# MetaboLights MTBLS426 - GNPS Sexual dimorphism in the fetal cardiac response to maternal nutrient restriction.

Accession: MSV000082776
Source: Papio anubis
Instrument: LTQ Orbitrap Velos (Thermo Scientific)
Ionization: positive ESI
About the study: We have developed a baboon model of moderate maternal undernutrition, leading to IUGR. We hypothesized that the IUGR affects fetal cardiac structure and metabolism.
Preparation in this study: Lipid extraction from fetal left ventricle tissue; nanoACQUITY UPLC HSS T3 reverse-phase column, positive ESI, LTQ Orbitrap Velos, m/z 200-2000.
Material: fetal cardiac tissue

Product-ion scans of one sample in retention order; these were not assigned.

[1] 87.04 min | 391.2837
71.092 : 11, 113.055 : 29, 148.944 : 100, 166.967 : 20, 261.126 : 11, 279.132 : 89, 280.019 : 1, 331.262 : 2, 373.419 : 6

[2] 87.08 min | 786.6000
183.966 : 100, 185.007 : 2, 186.161 : 1, 452.923 : 2, 467.446 : 1, 504.413 : 1, 513.391 : 2, 522.384 : 1, 531.937 : 2, 559.779 : 1, 603.607 : 4, 617.381 : 1, 645.683 : 3, 646.562 : 1, 663.421 : 3, 681.931 : 1, 698.835 : 1, 700.053 : 1, 701.480 : 1, 723.799 : 1, 725.968 : 2, 726.764 : 4, 727.652 : 6, 728.617 : 2, 732.209 : 1, 743.535 : 7, 744.459 : 2, 768.329 : 4, 768.995 : 6, 769.843 : 3

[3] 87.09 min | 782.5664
125.000 : 2, 146.982 : 27, 184.073 : 100, 467.253 : 1, 577.518 : 13, 598.547 : 2, 599.500 : 19, 723.485 : 4, 782.571 : 1

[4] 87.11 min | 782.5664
183.986 : 16, 478.746 : 1, 509.571 : 4, 523.629 : 3, 537.596 : 3, 577.631 : 1, 599.593 : 19, 600.662 : 3, 723.540 : 100, 724.647 : 12, 764.528 : 2, 765.489 : 1

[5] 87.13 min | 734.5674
183.975 : 100, 185.046 : 3, 195.141 : 1, 256.117 : 2, 294.293 : 2, 407.200 : 1, 464.283 : 1, 478.538 : 2, 496.531 : 1, 500.553 : 1, 501.803 : 1, 533.581 : 1, 547.364 : 1, 593.645 : 2, 602.466 : 1, 610.790 : 1, 617.972 : 2, 647.558 : 1, 649.617 : 2, 673.896 : 1, 674.627 : 2, 677.454 : 1, 687.059 : 2, 692.705 : 3, 716.689 : 11, 717.675 : 4

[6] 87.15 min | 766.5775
183.975 : 51, 314.286 : 1, 352.324 : 1, 406.364 : 2, 467.527 : 5, 480.315 : 2, 493.443 : 3, 495.566 : 8, 521.656 : 3, 523.554 : 2, 526.517 : 3, 561.611 : 2, 583.687 : 4, 605.737 : 2, 613.184 : 1, 623.811 : 3, 625.578 : 47, 626.318 : 2, 645.651 : 1, 685.286 : 1, 691.403 : 1, 703.712 : 2, 705.637 : 2, 706.536 : 2, 707.668 : 100, 708.574 : 12, 709.411 : 3, 722.726 : 2, 723.650 : 15, 724.625 : 3, 748.623 : 4, 749.599 : 9, 757.752 : 2

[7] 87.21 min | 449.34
85.072 : 16, 86.087 : 15, 99.083 : 9, 135.999 : 7, 141.021 : 38, 142.055 : 35, 177.137 : 6, 213.118 : 5, 255.138 : 5, 265.116 : 4, 278.324 : 4, 289.310 : 24, 290.139 : 42, 291.216 : 79, 301.091 : 6, 305.142 : 10, 308.087 : 34, 309.375 : 4, 316.084 : 4, 347.323 : 5, 359.417 : 6, 364.091 : 10, 365.272 : 10, 369.386 : 7, 376.017 : 4, 383.396 : 7, 387.375 : 6, 389.407 : 39, 391.218 : 38, 392.272 : 11, 393.251 : 5, 404.144 : 7, 407.311 : 5, 408.256 : 5, 431.416 : 100, 432.361 : 22

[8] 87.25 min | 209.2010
100.065 : 9, 107.113 : 3, 112.024 : 9, 121.038 : 12, 133.040 : 4, 139.144 : 14, 149.139 : 23, 150.075 : 7, 153.192 : 6, 154.196 : 4, 177.167 : 5, 181.115 : 5, 191.187 : 100

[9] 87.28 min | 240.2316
72.084 : 7, 86.997 : 4, 94.944 : 1, 98.060 : 4, 124.075 : 10, 126.083 : 7, 130.100 : 3, 134.133 : 8, 149.168 : 7, 153.187 : 7, 164.174 : 3, 168.088 : 6, 179.067 : 5, 180.142 : 54, 181.153 : 100, 182.081 : 70, 183.230 : 8, 194.246 : 7, 195.196 : 9, 196.182 : 5, 197.119 : 11, 198.009 : 34, 199.119 : 13, 204.252 : 7, 222.140 : 94, 224.014 : 4

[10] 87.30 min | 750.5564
183.960 : 2, 186.027 : 2, 361.328 : 24, 364.400 : 25, 365.358 : 6, 390.354 : 100, 392.238 : 6, 444.247 : 2, 493.940 : 3, 494.582 : 2, 504.744 : 2, 521.543 : 2, 547.284 : 2, 563.466 : 2, 567.663 : 2, 588.586 : 2, 609.694 : 3, 613.212 : 2, 626.700 : 56, 627.878 : 4, 629.422 : 4, 636.746 : 3, 652.596 : 3, 665.411 : 6, 674.838 : 3, 690.630 : 5, 691.526 : 3, 692.424 : 5, 693.262 : 2, 707.792 : 5, 711.563 : 2, 714.833 : 5, 715.726 : 3, 732.062 : 2, 732.796 : 24, 733.839 : 6

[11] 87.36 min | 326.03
111.001 : 4, 123.148 : 7, 124.992 : 3, 127.972 : 3, 151.101 : 3, 159.146 : 5, 181.035 : 4, 183.015 : 6, 191.114 : 4, 197.174 : 3, 209.060 : 7, 210.097 : 3, 223.268 : 3, 225.243 : 4, 235.125 : 5, 237.106 : 5, 238.182 : 6, 242.132 : 4, 249.172 : 4, 251.202 : 11, 253.218 : 3, 259.280 : 3, 263.187 : 8, 265.111 : 19, 265.992 : 100, 267.047 : 46, 268.047 : 15, 272.203 : 6, 282.132 : 5, 289.264 : 8, 290.277 : 10, 291.107 : 9, 298.184 : 5, 307.325 : 9, 308.273 : 52, 309.220 : 33

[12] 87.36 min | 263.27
108.109 : 1, 115.898 : 1, 132.138 : 100, 138.000 : 2, 146.154 : 2, 157.027 : 1, 162.000 : 1, 162.997 : 1, 179.027 : 5, 190.144 : 1, 204.973 : 3, 205.007 : 9, 205.977 : 2, 220.975 : 10, 222.977 : 36, 245.098 : 2, 245.184 : 1, 245.228 : 3

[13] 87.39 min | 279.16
95.051 : 30, 95.084 : 35, 101.010 : 30, 101.106 : 25, 124.058 : 29, 149.023 : 100, 172.067 : 28, 207.965 : 36, 269.083 : 27

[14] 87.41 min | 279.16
71.012 : 3, 115.045 : 1, 125.110 : 6, 144.966 : 4, 149.012 : 46, 163.054 : 4, 166.934 : 70, 169.141 : 6, 185.102 : 4, 191.212 : 2, 193.226 : 1, 195.119 : 4, 203.961 : 10, 205.136 : 100, 211.227 : 4, 217.022 : 3, 219.203 : 24, 221.208 : 5, 233.141 : 8, 235.120 : 4, 236.161 : 2, 237.166 : 13, 243.196 : 9, 244.294 : 2, 258.063 : 2, 261.245 : 78

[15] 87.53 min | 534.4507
169.070 : 7, 219.263 : 8, 239.120 : 7, 250.308 : 9, 255.197 : 12, 262.188 : 8, 266.112 : 19, 296.258 : 7, 312.383 : 12, 346.330 : 13, 352.397 : 10, 384.896 : 7, 390.437 : 11, 404.129 : 11, 419.480 : 11, 421.422 : 8, 433.329 : 15, 446.407 : 14, 449.508 : 31, 450.377 : 10, 457.342 : 14, 460.284 : 7, 471.179 : 7, 472.796 : 17, 473.906 : 22, 475.072 : 59, 475.912 : 17, 477.361 : 21, 487.485 : 7, 491.734 : 10, 499.235 : 14, 502.751 : 6, 516.486 : 58, 517.576 : 100, 518.517 : 7, 522.359 : 7

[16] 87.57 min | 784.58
183.968 : 96, 275.196 : 1, 353.432 : 1, 359.244 : 1, 441.180 : 2, 493.666 : 2, 511.523 : 3, 528.399 : 2, 529.507 : 2, 539.545 : 1, 557.696 : 2, 579.655 : 7, 600.600 : 3, 601.677 : 14, 628.106 : 3, 633.520 : 2, 638.632 : 2, 643.565 : 3, 660.803 : 2, 661.646 : 2, 667.024 : 2, 678.357 : 1, 683.708 : 3, 699.670 : 4, 702.617 : 2, 713.594 : 1, 723.792 : 4, 724.712 : 13, 725.629 : 100, 726.675 : 9, 727.633 : 2, 741.593 : 4, 743.450 : 2, 765.928 : 2, 766.735 : 9, 767.763 : 6

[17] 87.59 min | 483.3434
197.129 : 9, 199.162 : 20, 201.116 : 7, 227.088 : 15, 291.358 : 13, 297.164 : 18, 301.358 : 16, 311.212 : 7, 313.340 : 13, 329.293 : 35, 333.037 : 7, 337.324 : 17, 343.362 : 18, 344.285 : 8, 366.284 : 9, 370.270 : 7, 381.410 : 11, 395.442 : 12, 399.035 : 16, 409.397 : 10, 419.378 : 9, 423.220 : 64, 425.307 : 17, 436.876 : 15, 440.286 : 7, 441.396 : 48, 445.283 : 12, 447.501 : 15, 449.245 : 13, 453.731 : 7, 455.844 : 10, 464.760 : 13, 465.559 : 95, 466.480 : 100, 467.176 : 9, 475.071 : 84

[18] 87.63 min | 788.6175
184.020 : 100, 185.119 : 7, 504.548 : 2, 505.599 : 1, 531.565 : 1, 603.819 : 1, 605.607 : 1, 647.739 : 5, 728.367 : 2, 729.655 : 51, 730.615 : 9, 744.996 : 1, 745.791 : 3, 769.990 : 3, 770.905 : 11, 771.892 : 4

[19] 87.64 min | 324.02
179.026 : 2, 222.977 : 19, 264.003 : 41, 264.987 : 100

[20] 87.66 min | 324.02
99.088 : 4, 130.111 : 5, 137.169 : 10, 150.144 : 5, 150.945 : 7, 158.112 : 7, 164.167 : 16, 172.098 : 6, 179.091 : 16, 180.167 : 9, 191.982 : 3, 209.146 : 7, 210.173 : 12, 211.040 : 7, 212.053 : 4, 223.191 : 9, 225.235 : 7, 239.049 : 6, 249.180 : 5, 254.189 : 10, 260.211 : 5, 261.286 : 17, 264.007 : 77, 265.039 : 51, 266.311 : 18, 268.042 : 7, 277.276 : 6, 279.286 : 9, 281.305 : 10, 282.291 : 10, 287.162 : 11, 289.353 : 16, 296.254 : 12, 305.353 : 42, 306.309 : 100, 307.383 : 28

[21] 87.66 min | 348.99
121.128 : 68, 123.117 : 53, 155.179 : 49, 209.965 : 60, 288.985 : 100

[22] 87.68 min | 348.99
86.090 : 6, 111.077 : 5, 133.151 : 3, 136.962 : 3, 139.068 : 8, 162.931 : 9, 167.011 : 4, 167.803 : 5, 178.020 : 12, 180.867 : 3, 185.158 : 5, 193.162 : 3, 195.116 : 23, 205.893 : 10, 209.122 : 6, 249.270 : 3, 250.173 : 6, 253.263 : 5, 255.106 : 6, 261.289 : 5, 263.206 : 11, 264.178 : 14, 266.270 : 11, 279.263 : 5, 289.170 : 26, 291.129 : 14, 292.295 : 5, 293.223 : 11, 296.178 : 5, 307.350 : 2, 308.034 : 2, 331.366 : 100, 332.244 : 26, 341.052 : 7, 344.144 : 5

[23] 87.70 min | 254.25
83.050 : 2, 93.037 : 4, 100.128 : 24, 107.120 : 2, 110.034 : 3, 123.096 : 2, 136.013 : 4, 137.182 : 12, 139.056 : 7, 149.149 : 9, 150.089 : 2, 152.040 : 3, 164.135 : 11, 167.115 : 3, 170.085 : 3, 173.043 : 7, 176.060 : 4, 179.175 : 2, 180.172 : 4, 182.105 : 12, 187.042 : 14, 194.189 : 42, 196.218 : 6, 198.165 : 3, 208.217 : 14, 210.180 : 2, 210.915 : 7, 212.094 : 17, 213.150 : 15, 218.165 : 19, 219.252 : 15, 226.067 : 6, 236.202 : 100, 237.260 : 58

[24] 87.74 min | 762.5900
183.216 : 1, 183.996 : 100, 185.155 : 11, 186.198 : 4, 221.202 : 2, 348.350 : 2, 378.341 : 3, 383.340 : 2, 465.456 : 2, 494.210 : 2, 499.340 : 2, 504.348 : 2, 505.561 : 2, 507.401 : 3, 573.833 : 2, 576.581 : 3, 621.720 : 6, 630.611 : 3, 638.770 : 3, 639.708 : 2, 645.756 : 2, 651.512 : 2, 657.556 : 2, 674.619 : 4, 677.480 : 3, 701.091 : 1, 702.957 : 3, 703.749 : 4, 704.724 : 4, 719.521 : 14, 720.634 : 3, 727.264 : 6, 727.926 : 2, 744.223 : 2, 745.079 : 9, 745.726 : 20

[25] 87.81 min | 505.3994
137.106 : 5, 199.164 : 5, 211.159 : 5, 231.143 : 3, 235.202 : 4, 253.247 : 11, 255.110 : 4, 268.251 : 6, 278.333 : 6, 309.330 : 4, 312.292 : 8, 339.371 : 5, 343.032 : 3, 361.288 : 8, 363.164 : 4, 364.373 : 4, 379.356 : 3, 391.377 : 4, 408.456 : 5, 420.311 : 12, 423.033 : 6, 431.409 : 5, 432.217 : 5, 435.696 : 5, 444.851 : 7, 445.546 : 15, 446.422 : 7, 447.456 : 8, 463.231 : 7, 469.477 : 4, 477.742 : 3, 483.859 : 6, 487.533 : 100, 488.464 : 25, 489.497 : 5, 497.251 : 28

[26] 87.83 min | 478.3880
125.124 : 6, 194.173 : 6, 204.151 : 6, 222.199 : 5, 246.271 : 6, 246.996 : 8, 256.227 : 9, 276.250 : 6, 279.065 : 8, 305.313 : 11, 309.328 : 11, 311.292 : 7, 324.668 : 9, 334.088 : 6, 339.186 : 7, 345.083 : 11, 347.419 : 23, 348.346 : 19, 359.223 : 11, 376.370 : 10, 388.999 : 15, 401.451 : 10, 403.248 : 7, 405.416 : 7, 414.492 : 9, 417.285 : 7, 418.398 : 54, 419.235 : 27, 420.169 : 26, 421.315 : 8, 432.449 : 6, 433.755 : 9, 435.312 : 11, 436.534 : 12, 460.380 : 100, 461.306 : 85

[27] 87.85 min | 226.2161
58.086 : 4, 94.095 : 15, 100.081 : 15, 114.088 : 2, 123.029 : 4, 127.113 : 4, 133.129 : 7, 137.119 : 2, 138.084 : 6, 140.164 : 29, 141.055 : 11, 152.045 : 2, 166.214 : 55, 167.217 : 22, 168.062 : 3, 169.131 : 11, 173.064 : 6, 180.172 : 34, 181.058 : 15, 182.158 : 10, 185.163 : 9, 194.073 : 15, 203.068 : 11, 208.229 : 100

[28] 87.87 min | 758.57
173.089 : 1, 183.939 : 100, 281.093 : 1, 309.256 : 1, 429.244 : 1, 430.174 : 1, 477.289 : 1, 495.402 : 1, 496.438 : 1, 498.487 : 1, 503.206 : 1, 518.473 : 1, 520.455 : 2, 575.699 : 1, 626.619 : 2, 630.532 : 1, 634.666 : 1, 636.588 : 2, 664.608 : 1, 670.552 : 1, 673.858 : 2, 675.031 : 1, 676.373 : 1, 698.677 : 3, 699.510 : 7, 700.546 : 1, 701.570 : 1, 723.042 : 1, 740.571 : 9, 741.689 : 3

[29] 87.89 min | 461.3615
99.134 : 35, 127.135 : 4, 141.087 : 59, 149.015 : 7, 155.087 : 76, 199.197 : 3, 217.174 : 5, 237.158 : 4, 255.155 : 10, 269.254 : 4, 283.265 : 5, 289.148 : 100, 303.195 : 71, 307.294 : 38, 315.276 : 7, 321.229 : 40, 329.145 : 4, 359.404 : 4, 376.286 : 3, 379.212 : 6, 385.269 : 4, 387.427 : 3, 392.997 : 6, 401.334 : 31, 402.305 : 11, 403.290 : 20, 404.199 : 10, 405.208 : 5, 406.244 : 3, 418.021 : 5, 419.327 : 10, 433.526 : 5, 443.452 : 61, 444.405 : 10, 445.236 : 3, 452.399 : 7

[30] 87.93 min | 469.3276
171.002 : 5, 185.098 : 5, 213.123 : 4, 287.164 : 6, 301.333 : 5, 329.227 : 100, 330.345 : 5, 339.238 : 4, 343.380 : 4, 363.311 : 4, 387.283 : 6, 408.450 : 4, 409.301 : 23, 410.398 : 8, 411.380 : 15, 427.346 : 9, 430.750 : 5, 437.506 : 6, 451.304 : 45, 452.424 : 50
